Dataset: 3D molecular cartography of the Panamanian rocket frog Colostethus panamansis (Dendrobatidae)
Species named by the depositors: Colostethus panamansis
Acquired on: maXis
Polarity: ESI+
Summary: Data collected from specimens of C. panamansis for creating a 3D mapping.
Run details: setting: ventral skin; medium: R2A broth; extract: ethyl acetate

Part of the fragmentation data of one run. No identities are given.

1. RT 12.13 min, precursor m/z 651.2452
[337.1053, 100]
[337.1498, 4]
[338.1101, 21]
[339.1089, 5]
[590.3658, 5]
[649.3932, 10]

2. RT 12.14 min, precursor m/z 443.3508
[147.1200, 36]
[149.1324, 32]
[169.0975, 38]
[192.1349, 43]
[209.0889, 42]
[223.0935, 37]
[237.0811, 33]
[242.1555, 48]
[249.1718, 39]
[267.1182, 37]
[281.1934, 33]
[295.1452, 42]
[298.1703, 43]
[311.1964, 38]
[340.2698, 45]
[378.2412, 39]
[383.2270, 38]
[441.3593, 100]

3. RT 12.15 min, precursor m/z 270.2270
[97.0445, 4]
[98.0601, 6]
[121.0678, 4]
[124.0695, 4]
[125.1135, 3]
[140.1055, 4]
[141.1090, 4]
[149.0628, 4]
[167.1187, 6]
[168.1020, 46]
[169.0820, 7]
[169.1025, 4]
[207.1473, 19]
[208.1312, 3]
[224.1310, 6]
[225.1604, 100]
[226.1640, 14]
[227.1447, 7]

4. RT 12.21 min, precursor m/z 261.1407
[108.0384, 97]
[161.0952, 84]
[164.1159, 74]
[168.0772, 90]
[176.1394, 91]
[190.8364, 73]
[192.9727, 65]
[196.1151, 70]
[199.1178, 91]
[204.1126, 69]
[215.1522, 80]
[218.1434, 90]
[219.1336, 68]
[220.1736, 75]
[244.1139, 100]

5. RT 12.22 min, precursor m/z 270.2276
[98.0588, 8]
[107.0619, 7]
[126.0939, 13]
[137.0592, 5]
[138.0798, 6]
[140.1098, 15]
[147.1176, 5]
[151.0761, 6]
[155.0690, 6]
[157.1043, 6]
[167.1180, 22]
[168.1032, 79]
[178.0851, 5]
[207.1489, 34]
[224.1202, 9]
[225.1585, 100]
[226.1483, 30]
[230.1241, 6]

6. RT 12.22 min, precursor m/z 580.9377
[115.0728, 28]
[117.0923, 64]
[175.1306, 52]
[233.1713, 67]
[282.2772, 41]
[299.3020, 25]
[311.3170, 25]
[313.1981, 73]
[331.2087, 38]
[389.2506, 100]
[447.2912, 24]
[505.3250, 30]
[524.3167, 25]
[563.3851, 27]
[577.3731, 28]
[578.6624, 41]
[579.3177, 30]
[579.4046, 29]

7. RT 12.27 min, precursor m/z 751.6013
[115.1106, 46]
[117.0905, 35]
[123.0415, 18]
[173.1544, 100]
[175.1337, 36]
[214.1572, 18]
[215.1590, 15]
[231.1939, 82]
[233.1749, 65]
[233.2088, 15]
[243.1734, 17]
[289.2384, 38]
[291.2276, 15]
[347.2805, 18]
[429.2856, 18]
[445.3212, 16]
[691.4817, 24]
[749.5045, 15]

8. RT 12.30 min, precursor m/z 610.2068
[167.0567, 24]
[221.0837, 11]
[225.0416, 7]
[239.0939, 37]
[240.0960, 10]
[268.9807, 8]
[285.0081, 47]
[286.0142, 14]
[299.0620, 39]
[300.0650, 10]
[303.0180, 13]
[355.0686, 100]
[356.0708, 34]
[357.0654, 13]
[373.0800, 9]
[415.0351, 11]
[418.9955, 16]
[419.9937, 8]

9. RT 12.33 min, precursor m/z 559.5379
[107.0826, 56]
[149.1312, 100]
[163.0736, 48]
[228.0393, 48]
[298.9927, 43]
[305.2115, 54]
[310.1851, 49]
[324.1912, 77]
[402.2461, 50]
[431.2688, 51]
[451.2883, 53]
[501.4370, 63]
[518.2990, 43]
[520.3066, 49]
[531.8502, 47]
[537.0823, 53]
[556.4314, 44]
[557.4127, 72]

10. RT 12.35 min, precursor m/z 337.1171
[105.0310, 60]
[106.0346, 65]
[123.0755, 69]
[134.1025, 76]
[135.1157, 66]
[207.0925, 62]
[210.9908, 64]
[212.1075, 51]
[225.1350, 56]
[227.0169, 100]
[229.0084, 52]
[239.1462, 52]
[250.1554, 51]
[267.2038, 56]
[291.1904, 60]
[293.2042, 65]
[294.1823, 55]
[335.1450, 68]

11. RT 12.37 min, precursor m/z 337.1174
[97.0620, 56]
[136.1069, 56]
[168.0813, 57]
[169.0320, 66]
[179.1006, 68]
[184.2055, 68]
[191.1379, 50]
[207.1870, 60]
[210.1971, 57]
[224.1259, 51]
[247.1411, 56]
[293.1422, 76]
[293.1828, 74]
[294.1534, 50]
[317.2001, 96]
[319.1570, 65]
[335.1936, 54]
[335.3381, 100]

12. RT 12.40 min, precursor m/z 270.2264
[97.0661, 4]
[98.0613, 12]
[123.0984, 7]
[136.0479, 5]
[140.1093, 21]
[167.1203, 34]
[168.1021, 40]
[169.0861, 7]
[179.1177, 5]
[184.0662, 5]
[207.1230, 5]
[207.1500, 28]
[224.1273, 5]
[225.1221, 6]
[225.1593, 100]
[226.1436, 40]
[230.1373, 8]
[243.1157, 5]
